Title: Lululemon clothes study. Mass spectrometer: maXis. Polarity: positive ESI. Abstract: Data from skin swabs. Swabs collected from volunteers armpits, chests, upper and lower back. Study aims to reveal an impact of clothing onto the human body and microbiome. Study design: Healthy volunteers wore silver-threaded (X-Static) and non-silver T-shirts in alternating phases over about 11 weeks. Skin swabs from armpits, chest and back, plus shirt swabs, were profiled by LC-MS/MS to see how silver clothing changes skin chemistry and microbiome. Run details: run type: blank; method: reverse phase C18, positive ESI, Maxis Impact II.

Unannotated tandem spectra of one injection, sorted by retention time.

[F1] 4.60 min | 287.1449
113.0587 = 100 / 114.0645 = 23 / 124.9571 = 11 / 113.0798 = 10 / 229.9094 = 8 / 208.8317 = 8 / 269.9756 = 6

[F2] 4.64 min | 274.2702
274.2725 = 100 / 255.0918 = 10 / 256.2604 = 9 / 250.9326 = 8 / 106.0874 = 7 / 134.9879 = 7 / 269.0207 = 7 / 215.1027 = 6 / 127.0762 = 5 / 254.9391 = 5 / 248.9460 = 5

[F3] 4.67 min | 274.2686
274.2708 = 100 / 218.9017 = 21 / 105.0541 = 19 / 216.1057 = 18 / 188.1081 = 17 / 215.0968 = 15 / 256.2732 = 13

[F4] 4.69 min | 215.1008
215.1014 = 100 / 105.0579 = 30 / 123.0830 = 25 / 80.9453 = 24 / 197.1459 = 22 / 141.0591 = 20 / 137.0995 = 19 / 156.1495 = 8

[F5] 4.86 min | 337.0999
337.1034 = 100 / 260.9138 = 24 / 318.2836 = 19 / 247.1209 = 16 / 228.9080 = 15 / 293.0633 = 15 / 310.9119 = 15 / 308.9031 = 13 / 316.8747 = 12 / 306.0466 = 12 / 335.2122 = 10 / 317.0165 = 8

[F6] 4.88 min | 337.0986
263.8718 = 100 / 317.1833 = 100 / 223.0910 = 76 / 241.9854 = 76 / 205.0187 = 69 / 335.2375 = 62 / 267.0451 = 59 / 327.1087 = 59 / 325.8385 = 55 / 335.0443 = 41 / 284.8742 = 28

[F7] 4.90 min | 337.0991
314.9207 = 100 / 213.8633 = 80 / 331.3981 = 74 / 308.9169 = 71 / 249.0247 = 63 / 302.8981 = 60 / 188.9176 = 57 / 317.2007 = 49 / 257.8859 = 46 / 335.1828 = 46 / 202.8573 = 17

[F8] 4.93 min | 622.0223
622.0276 = 100 / 478.9659 = 22 / 499.7362 = 20 / 619.3400 = 20 / 377.0259 = 20 / 415.9589 = 20 / 483.2292 = 20 / 246.9143 = 19 / 542.0010 = 19 / 287.9346 = 18 / 350.9620 = 18 / 557.7099 = 18 / 328.9665 = 17 / 352.9459 = 17 / 527.3257 = 17 / 540.9769 = 17 / 185.9486 = 17 / 210.9176 = 16 / 328.9990 = 16 / 481.0209 = 16 / 272.9385 = 15 / 303.0404 = 15

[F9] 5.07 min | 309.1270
197.0787 = 100 / 234.8790 = 97 / 163.0145 = 91 / 111.9844 = 88 / 307.1797 = 84 / 109.0639 = 59 / 197.1347 = 56 / 291.1163 = 53 / 306.9389 = 50 / 235.8598 = 38

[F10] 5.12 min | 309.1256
309.1280 = 100 / 182.1257 = 25 / 169.9519 = 18 / 307.1866 = 15 / 274.8730 = 15 / 294.0457 = 15 / 268.9359 = 14 / 293.1278 = 12 / 307.1133 = 12 / 283.1424 = 10 / 251.0778 = 8

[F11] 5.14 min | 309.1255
222.8829 = 100 / 275.2002 = 86 / 248.9494 = 83 / 109.1013 = 77 / 306.9530 = 66 / 234.9554 = 60 / 253.8943 = 60 / 290.8990 = 54 / 285.9038 = 43

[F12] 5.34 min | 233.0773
233.0764 = 100 / 152.9507 = 36 / 215.9887 = 24 / 192.1392 = 23 / 195.9118 = 23 / 211.9715 = 21 / 172.0352 = 19 / 228.0740 = 18 / 229.9666 = 18 / 148.9601 = 17 / 228.9681 = 17 / 117.9975 = 15 / 151.9033 = 14

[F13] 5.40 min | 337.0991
307.8956 = 100 / 206.8821 = 81 / 298.0755 = 78 / 133.0882 = 73 / 109.0992 = 68 / 143.9379 = 49 / 335.1463 = 46 / 290.9023 = 38

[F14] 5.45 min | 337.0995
335.1974 = 100 / 309.1409 = 94 / 330.3801 = 79 / 299.9040 = 76 / 179.0668 = 68 / 277.0930 = 68 / 316.9241 = 68 / 321.0964 = 68 / 278.8960 = 59 / 335.1682 = 59 / 176.0893 = 56 / 318.0028 = 56 / 291.1197 = 53 / 314.1577 = 50 / 315.1893 = 50 / 308.9134 = 41 / 206.8878 = 38

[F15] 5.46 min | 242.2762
201.1449 = 100 / 229.9154 = 97 / 176.9836 = 91 / 188.9149 = 63

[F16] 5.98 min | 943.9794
943.9899 = 100 / 198.0221 = 19 / 793.1665 = 19 / 766.7382 = 18 / 923.0000 = 18 / 451.0511 = 17 / 794.1147 = 15 / 938.6268 = 15 / 749.0466 = 14 / 768.8904 = 13 / 835.5529 = 13 / 879.6862 = 12 / 687.3439 = 11 / 931.5080 = 9 / 858.0142 = 8 / 425.1601 = 7

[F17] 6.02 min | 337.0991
337.1031 = 100 / 296.9556 = 18 / 322.8938 = 15 / 253.1839 = 14 / 312.8777 = 14 / 335.2155 = 14 / 279.1554 = 13 / 321.6997 = 12 / 224.9151 = 11 / 277.2123 = 11 / 320.1798 = 10

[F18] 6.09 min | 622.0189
419.8015 = 100 / 245.9339 = 82 / 268.9947 = 72 / 421.0020 = 69 / 334.9311 = 67 / 212.9120 = 64 / 274.9291 = 64 / 540.0226 = 64 / 426.3266 = 62 / 433.9842 = 62 / 227.9188 = 59 / 451.0041 = 59 / 393.9788 = 56 / 418.8839 = 54 / 558.0151 = 54 / 555.7593 = 51 / 573.3612 = 51 / 574.7449 = 51 / 602.0413 = 38 / 418.9899 = 31 / 415.0654 = 28 / 430.0023 = 28

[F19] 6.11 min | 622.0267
622.0305 = 100 / 303.8344 = 39 / 597.3105 = 26 / 496.2780 = 25 / 247.9383 = 24 / 248.8862 = 23 / 421.0835 = 23 / 356.9035 = 21 / 587.4711 = 21 / 272.9316 = 19 / 246.9234 = 18 / 248.9616 = 18 / 540.0179 = 18 / 317.9421 = 17 / 264.9240 = 17 / 269.9311 = 16 / 331.9599 = 16 / 371.0249 = 16 / 413.9583 = 16 / 578.3549 = 16 / 267.9276 = 15 / 329.9167 = 15

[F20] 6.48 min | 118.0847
118.0861 = 100 / 99.0001 = 17

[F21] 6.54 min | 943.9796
943.9929 = 100 / 329.9350 = 20 / 932.4802 = 20 / 875.8859 = 17 / 660.8919 = 16 / 362.8502 = 15 / 899.0286 = 15 / 719.1979 = 15 / 636.6265 = 12 / 495.2674 = 12 / 721.0256 = 12 / 767.6258 = 12 / 389.1044 = 11 / 656.8740 = 10 / 940.0789 = 10 / 750.5239 = 9 / 787.3885 = 9 / 891.6099 = 9 / 730.7047 = 9 / 817.8992 = 9 / 819.2097 = 7 / 752.7296 = 7

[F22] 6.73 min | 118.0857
118.0854 = 100 / 101.9363 = 23

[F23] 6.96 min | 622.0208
140.0887 = 100 / 248.9432 = 94 / 558.0063 = 77 / 337.1035 = 71 / 254.9299 = 69 / 397.1597 = 69 / 245.9359 = 66 / 247.0427 = 63 / 540.0197 = 63 / 620.3862 = 60 / 232.9147 = 57 / 411.6607 = 54 / 479.9821 = 54 / 577.3649 = 54 / 289.2202 = 51 / 446.6926 = 51 / 475.9982 = 51 / 285.9612 = 46 / 336.9464 = 46 / 619.4342 = 43 / 228.9563 = 40 / 250.9046 = 40

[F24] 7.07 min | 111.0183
107.0147 = 100 / 106.0138 = 97 / 88.0241 = 82 / 100.0093 = 79 / 98.9942 = 69 / 100.9475 = 46 / 99.9277 = 36 / 99.9655 = 18

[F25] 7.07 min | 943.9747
305.2528 = 100 / 458.7049 = 87 / 638.8751 = 81 / 664.7686 = 77 / 740.1022 = 77 / 765.4540 = 77 / 824.5427 = 74 / 367.0659 = 68 / 576.6952 = 68 / 237.1493 = 65 / 925.5914 = 61 / 676.6307 = 55 / 903.1003 = 55 / 506.0063 = 48 / 898.9039 = 45 / 880.8917 = 39 / 937.5535 = 39 / 928.9571 = 35 / 789.9897 = 32 / 436.1863 = 19

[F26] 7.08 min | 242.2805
242.2829 = 100 / 230.9494 = 33 / 77.0044 = 19 / 97.0619 = 17 / 156.9818 = 12 / 173.1918 = 11

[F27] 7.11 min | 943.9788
943.9907 = 100 / 666.5721 = 21 / 790.2978 = 19 / 870.7960 = 19 / 695.4712 = 18 / 894.9260 = 18 / 766.5565 = 17 / 376.2570 = 15 / 781.5326 = 13 / 857.0755 = 13 / 444.7713 = 12 / 767.9797 = 12 / 917.9733 = 12 / 617.2258 = 11 / 682.6220 = 11 / 827.5936 = 11 / 367.2720 = 9 / 637.4162 = 9 / 908.5967 = 9 / 664.5325 = 7 / 290.9569 = 4

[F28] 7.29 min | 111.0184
87.0013 = 100 / 101.0116 = 95 / 79.0201 = 93 / 109.0182 = 93 / 88.0091 = 90 / 107.0126 = 88 / 97.0082 = 81 / 86.9400 = 74 / 88.0222 = 64 / 100.0113 = 55

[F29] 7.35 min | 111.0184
100.0124 = 100 / 109.0140 = 90 / 88.0053 = 83 / 97.9349 = 80 / 91.0160 = 52 / 97.0089 = 22

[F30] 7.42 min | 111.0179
97.0089 = 100 / 109.0176 = 96 / 91.0084 = 91 / 97.9921 = 91 / 97.0520 = 78 / 100.0069 = 76 / 98.9485 = 27

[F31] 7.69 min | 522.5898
522.5930 = 100 / 181.1192 = 23 / 507.4627 = 21 / 497.1570 = 20 / 298.3367 = 17 / 249.1880 = 13 / 459.7712 = 9 / 129.0120 = 4

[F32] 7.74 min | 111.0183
106.0136 = 100 / 101.0094 = 84 / 109.0201 = 74 / 88.0034 = 61 / 92.9508 = 53 / 98.9604 = 50 / 100.9594 = 39

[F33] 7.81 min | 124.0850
124.0867 = 100 / 124.0363 = 51 / 123.0564 = 24 / 123.9660 = 19

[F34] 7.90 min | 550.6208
247.9946 = 100 / 157.1212 = 89 / 318.9191 = 78 / 298.3501 = 70 / 536.9929 = 70 / 319.9229 = 62 / 476.6577 = 62 / 548.6085 = 54 / 432.1850 = 51 / 117.9563 = 49 / 472.9518 = 49 / 302.0663 = 43 / 138.1364 = 38 / 537.2165 = 22 / 222.1783 = 16 / 427.1941 = 16

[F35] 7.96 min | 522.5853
271.3288 = 100 / 501.7326 = 74 / 270.3194 = 66 / 298.3370 = 63 / 306.8135 = 57 / 310.8838 = 57 / 342.7800 = 57 / 473.7371 = 57 / 301.8524 = 54 / 313.7874 = 51 / 486.7333 = 51 / 241.9483 = 46 / 464.6955 = 46 / 431.9417 = 40 / 500.0880 = 17

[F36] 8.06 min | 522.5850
157.1215 = 100 / 162.9053 = 91 / 270.3194 = 79 / 470.1679 = 64 / 244.0095 = 61 / 447.3030 = 55 / 520.5792 = 48 / 506.1585 = 42 / 484.7407 = 33 / 444.4393 = 24

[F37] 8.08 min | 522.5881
351.1859 = 100 / 383.1760 = 93 / 298.3488 = 90 / 184.8911 = 80 / 296.3522 = 80 / 270.3207 = 77 / 519.3260 = 77 / 507.4857 = 67 / 372.7921 = 60 / 165.9928 = 50 / 466.6810 = 50 / 505.3435 = 50 / 457.7627 = 43 / 499.4114 = 37 / 519.8162 = 37 / 416.6700 = 20

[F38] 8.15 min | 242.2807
242.2858 = 100 / 241.1071 = 18 / 241.1436 = 12 / 242.2365 = 10

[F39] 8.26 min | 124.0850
124.0859 = 100 / 123.9595 = 36 / 124.1059 = 26 / 123.8132 = 17

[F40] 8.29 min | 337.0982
337.1019 = 100 / 178.1113 = 35 / 193.0789 = 24 / 308.8538 = 20 / 278.9092 = 19 / 255.1809 = 17 / 321.2033 = 14 / 318.8840 = 13 / 335.1681 = 13

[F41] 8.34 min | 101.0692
101.0706 = 100 / 96.8795 = 15

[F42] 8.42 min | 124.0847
124.0880 = 100 / 124.1169 = 18 / 123.6847 = 5

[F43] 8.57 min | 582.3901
115.1115 = 100 / 81.0313 = 54 / 579.9036 = 54 / 571.4319 = 48 / 101.0936 = 42 / 176.1078 = 42 / 404.7321 = 41 / 560.8585 = 41 / 563.3771 = 39 / 233.1791 = 38 / 502.3394 = 38 / 297.2922 = 35 / 286.8373 = 33 / 558.3637 = 33 / 329.1959 = 32 / 414.4330 = 32 / 539.2551 = 32 / 173.1603 = 30 / 579.5008 = 29 / 190.8964 = 28 / 282.8444 = 26 / 313.1949 = 26

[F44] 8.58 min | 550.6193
550.6265 = 100 / 527.9975 = 7 / 528.4918 = 7 / 537.4801 = 7 / 529.0230 = 7 / 133.9717 = 6 / 273.0764 = 6 / 173.1575 = 6 / 296.3380 = 6 / 454.9796 = 6 / 87.0457 = 5 / 384.9825 = 5 / 299.3453 = 5 / 446.7214 = 5 / 548.6226 = 5 / 381.0693 = 4 / 485.3497 = 4 / 505.3651 = 4 / 529.4949 = 4 / 298.3445 = 4 / 328.9732 = 4 / 337.0994 = 3

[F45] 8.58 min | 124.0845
124.0867 = 100 / 99.7822 = 15

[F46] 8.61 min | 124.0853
124.0861 = 100 / 124.1167 = 11 / 123.9602 = 9 / 124.0342 = 9 / 123.0912 = 8

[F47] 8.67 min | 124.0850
124.0877 = 100 / 121.9698 = 12

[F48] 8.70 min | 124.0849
124.0870 = 100 / 105.9521 = 8

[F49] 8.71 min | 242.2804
199.1278 = 100 / 199.2093 = 71

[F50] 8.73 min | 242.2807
242.2836 = 100 / 80.9470 = 23 / 209.1539 = 14 / 227.2025 = 13

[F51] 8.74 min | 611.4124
118.1251 = 100 / 310.2937 = 100 / 583.0243 = 97 / 158.1414 = 94 / 192.1777 = 94 / 608.9232 = 94 / 162.9101 = 91 / 99.0793 = 88 / 217.1638 = 88 / 447.2856 = 88 / 267.1653 = 85 / 369.2624 = 85 / 531.2607 = 85 / 117.0928 = 79 / 518.7671 = 79 / 101.0975 = 76 / 173.1575 = 73 / 542.1533 = 73 / 607.9287 = 73 / 608.9603 = 73 / 372.2457 = 67 / 561.3558 = 67

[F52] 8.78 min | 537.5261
282.2797 = 100 / 281.2956 = 64 / 283.2862 = 39 / 285.3481 = 30 / 299.3063 = 30 / 301.3090 = 28 / 314.7330 = 26 / 284.2927 = 22 / 285.2909 = 22 / 233.1727 = 19 / 173.1443 = 19 / 300.3070 = 16 / 479.0044 = 16 / 198.8606 = 15 / 207.9373 = 13 / 535.5287 = 13 / 279.9976 = 12 / 208.8976 = 10 / 182.9408 = 5

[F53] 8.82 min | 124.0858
124.0858 = 100 / 123.0934 = 28 / 124.0413 = 8

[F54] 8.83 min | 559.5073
515.3171 = 100 / 415.3944 = 89 / 203.1070 = 86 / 397.1199 = 86 / 557.4417 = 82 / 236.0740 = 61 / 342.7836 = 57 / 394.9758 = 54 / 557.3571 = 54 / 557.4041 = 54 / 557.6721 = 46 / 481.7418 = 21

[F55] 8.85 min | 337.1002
337.1006 = 100 / 335.2703 = 25 / 194.1209 = 16 / 335.1755 = 14 / 335.2302 = 14

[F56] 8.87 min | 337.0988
317.2042 = 100 / 113.1274 = 93 / 125.1307 = 89 / 321.3141 = 63 / 214.1080 = 59 / 281.1621 = 52 / 262.7311 = 22

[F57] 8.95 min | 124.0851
124.0873 = 100 / 106.0280 = 18

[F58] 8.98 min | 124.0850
124.0865 = 100 / 83.0625 = 10 / 120.1053 = 4

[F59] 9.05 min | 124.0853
124.0861 = 100 / 123.0432 = 16 / 124.0371 = 16 / 124.0636 = 14 / 123.0896 = 12 / 123.9683 = 12 / 123.0697 = 10 / 124.1524 = 6

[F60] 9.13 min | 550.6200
550.6267 = 100 / 298.3486 = 12 / 299.3528 = 8 / 548.6172 = 7 / 337.1099 = 7 / 514.6108 = 5 / 543.6513 = 5 / 155.1205 = 5 / 531.0992 = 5 / 540.9939 = 5 / 392.0869 = 4 / 537.0085 = 4 / 427.3009 = 4 / 547.0882 = 4 / 548.8923 = 4 / 87.0437 = 4 / 270.3153 = 4 / 429.9685 = 4 / 535.5143 = 4 / 548.0295 = 4 / 95.0105 = 3 / 206.8931 = 3

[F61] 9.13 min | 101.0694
101.0704 = 100 / 101.0488 = 25 / 100.0767 = 17

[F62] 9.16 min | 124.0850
124.0872 = 100 / 83.0623 = 17

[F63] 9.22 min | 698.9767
698.9861 = 100 / 173.1525 = 33 / 115.1086 = 19 / 697.0255 = 16 / 696.5024 = 16 / 695.0439 = 13 / 117.0914 = 11 / 641.7659 = 10 / 694.9389 = 10 / 429.7705 = 10 / 696.0117 = 10 / 175.1333 = 9 / 185.1317 = 9 / 688.5018 = 9 / 543.3776 = 9 / 231.1935 = 8 / 426.3260 = 8 / 429.2901 = 8 / 244.1645 = 8 / 261.1738 = 8 / 427.3233 = 8 / 695.4938 = 8
